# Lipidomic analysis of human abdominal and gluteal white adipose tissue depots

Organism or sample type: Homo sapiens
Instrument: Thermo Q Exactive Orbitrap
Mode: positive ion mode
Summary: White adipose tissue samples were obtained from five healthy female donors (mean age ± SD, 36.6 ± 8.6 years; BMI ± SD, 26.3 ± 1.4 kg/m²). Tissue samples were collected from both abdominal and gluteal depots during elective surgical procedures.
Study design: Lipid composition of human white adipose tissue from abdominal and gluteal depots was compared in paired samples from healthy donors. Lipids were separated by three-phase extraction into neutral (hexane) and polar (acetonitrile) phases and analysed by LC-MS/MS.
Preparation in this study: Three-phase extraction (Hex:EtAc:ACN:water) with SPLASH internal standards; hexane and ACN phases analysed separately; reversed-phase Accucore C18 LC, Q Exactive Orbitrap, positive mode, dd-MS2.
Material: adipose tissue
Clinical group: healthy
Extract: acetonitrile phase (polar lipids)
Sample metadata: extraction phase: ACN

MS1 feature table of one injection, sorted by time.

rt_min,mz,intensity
30.09,371.885,6.8e4
30.09,410.941,5.7e4
30.09,481.285,5.5e4
30.09,418.349,5.0e4
30.09,448.281,5.0e4
30.13,293.173,1.1e5
30.13,660.292,6.3e4
30.13,358.201,5.6e4
30.13,329.160,5.2e4
30.13,389.269,5.0e4
30.18,353.901,7.6e4
30.18,391.342,6.6e4
30.18,332.840,5.0e4
30.22,674.775,1.0e5
30.22,808.753,6.5e4
30.27,460.364,9.3e4
30.27,307.190,6.0e4
30.31,836.735,1.2e5
30.31,606.788,1.1e5
30.31,810.719,6.0e4
30.35,267.196,4.8e5
30.35,546.916,7.7e4
30.35,711.824,6.8e4
30.35,699.597,5.7e4
30.40,350.327,1.5e5
30.40,619.353,8.6e4
30.40,324.217,6.0e4
30.40,991.806,4.5e4
30.44,331.003,4.0e5
30.44,505.864,2.7e5
30.44,672.779,1.0e5
30.44,287.222,9.6e4
30.44,742.763,8.4e4
30.44,311.127,7.0e4
30.44,654.569,5.5e4
30.49,284.295,3.9e5
30.49,328.082,2.5e5
30.49,265.217,1.2e5
30.49,425.366,1.0e5
30.49,299.222,6.9e4
30.49,269.137,6.5e4
30.49,835.772,6.2e4
30.49,456.318,6.0e4
30.49,894.812,5.6e4
30.49,395.278,5.4e4
30.49,460.293,4.8e4
30.53,371.102,9.0e4
30.53,672.527,7.9e4
30.53,357.204,7.4e4
30.53,474.380,6.7e4
30.53,476.905,5.6e4
30.53,464.895,5.4e4
30.58,565.820,7.9e4
30.58,325.293,6.0e4
30.58,409.373,5.5e4
30.62,412.854,3.2e5
30.62,401.218,1.2e5
30.62,592.542,9.5e4
30.62,303.158,7.9e4
30.62,260.949,7.8e4
30.62,291.195,7.0e4
30.62,336.239,6.8e4
30.62,891.786,6.6e4
30.62,251.126,6.0e4
30.66,864.766,1.8e5
30.66,313.366,1.8e5
30.66,893.801,9.3e4
30.66,615.487,9.2e4
30.66,464.912,8.7e4
30.66,367.247,5.8e4
30.66,593.599,5.4e4
30.75,803.544,5.2e4
30.75,410.941,5.0e4
30.80,553.461,1.6e5
30.80,439.873,1.1e5
30.80,660.292,6.4e4
30.80,862.752,5.9e4
30.84,299.147,8.0e4
30.84,303.290,6.7e4
30.84,363.172,5.9e4
30.84,313.163,5.8e4
30.84,414.851,5.5e4
30.84,629.555,5.4e4
30.89,455.314,1.6e5
30.89,513.420,1.0e5
30.89,537.396,6.3e4
30.89,474.380,5.3e4
30.93,347.316,4.9e4
30.97,478.845,4.0e5
30.97,876.739,6.3e4
30.97,684.491,6.2e4
31.02,688.522,8.7e4
31.02,774.274,5.9e4
31.02,481.285,5.8e4
31.02,430.266,5.7e4
31.02,409.257,5.6e4
31.02,559.519,5.4e4
31.02,331.225,5.0e4
31.06,478.928,8.7e4
31.06,319.225,8.3e4
